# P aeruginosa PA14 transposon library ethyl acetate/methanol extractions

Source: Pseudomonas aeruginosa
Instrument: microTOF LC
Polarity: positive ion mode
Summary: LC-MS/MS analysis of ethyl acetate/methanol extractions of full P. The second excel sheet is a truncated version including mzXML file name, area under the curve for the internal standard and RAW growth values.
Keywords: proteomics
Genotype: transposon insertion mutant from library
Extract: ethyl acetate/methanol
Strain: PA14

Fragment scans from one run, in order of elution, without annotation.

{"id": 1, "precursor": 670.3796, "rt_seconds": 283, "peakList": [[129.053, 18], [153.129, 14], [171.137, 28], [211.137, 21], [315.105, 60], [381.263, 100], [382.285, 16], [409.111, 14], [503.249, 47], [527.308, 19]]}

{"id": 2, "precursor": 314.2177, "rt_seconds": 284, "peakList": [[158.061, 30], [159.069, 100], [160.075, 33], [172.079, 88], [175.064, 28], [184.076, 56], [185.082, 47], [188.071, 32], [198.093, 35], [202.086, 21]]}

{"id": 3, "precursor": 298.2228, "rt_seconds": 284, "peakList": [[159.069, 50], [160.073, 10], [172.077, 44], [173.082, 8], [184.076, 11], [185.084, 6], [198.091, 5], [210.091, 6], [296.203, 18], [298.219, 100]]}

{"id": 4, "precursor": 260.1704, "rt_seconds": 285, "peakList": [[146.057, 9], [147.066, 11], [148.065, 5], [175.064, 66], [176.069, 10], [186.057, 10], [188.073, 13], [189.076, 6], [258.149, 9], [260.167, 100]]}

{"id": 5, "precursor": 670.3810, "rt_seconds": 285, "peakList": [[153.060, 15], [201.082, 12], [211.134, 17], [315.105, 100], [316.686, 11], [357.193, 14], [381.260, 92], [409.178, 12], [503.246, 15], [527.318, 38]]}

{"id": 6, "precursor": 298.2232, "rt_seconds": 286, "peakList": [[159.069, 37], [160.074, 7], [172.076, 42], [173.083, 11], [184.076, 5], [186.093, 4], [198.094, 4], [210.095, 3], [296.205, 8], [298.219, 100]]}

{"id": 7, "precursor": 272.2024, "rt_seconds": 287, "peakList": [[159.068, 47], [168.080, 11], [172.077, 22], [175.064, 14], [184.076, 48], [185.086, 22], [186.066, 7], [199.099, 6], [270.187, 39], [272.201, 100]]}

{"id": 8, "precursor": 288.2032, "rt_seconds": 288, "peakList": [[146.061, 5], [147.069, 7], [175.065, 51], [176.069, 6], [186.056, 10], [188.072, 12], [189.078, 3], [202.087, 2], [286.184, 12], [288.199, 100]]}

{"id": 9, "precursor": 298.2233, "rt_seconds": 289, "peakList": [[145.053, 5], [159.069, 91], [160.073, 12], [172.078, 100], [173.084, 27], [184.079, 9], [185.084, 6], [186.090, 5], [198.091, 5], [296.204, 7]]}

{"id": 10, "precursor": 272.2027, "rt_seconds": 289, "peakList": [[159.068, 32], [172.076, 31], [175.060, 17], [184.076, 32], [185.080, 12], [186.059, 10], [188.070, 8], [198.084, 9], [270.180, 40], [272.200, 100]]}

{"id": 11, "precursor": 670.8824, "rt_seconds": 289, "peakList": [[211.129, 15], [305.121, 12], [315.107, 66], [316.107, 13], [381.258, 100], [382.264, 12], [503.248, 19], [527.316, 17], [528.316, 15], [538.218, 14]]}

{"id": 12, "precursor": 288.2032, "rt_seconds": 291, "peakList": [[146.060, 4], [147.069, 5], [175.065, 43], [176.069, 5], [186.056, 12], [187.059, 2], [188.072, 10], [189.077, 3], [286.184, 14], [288.199, 100]]}
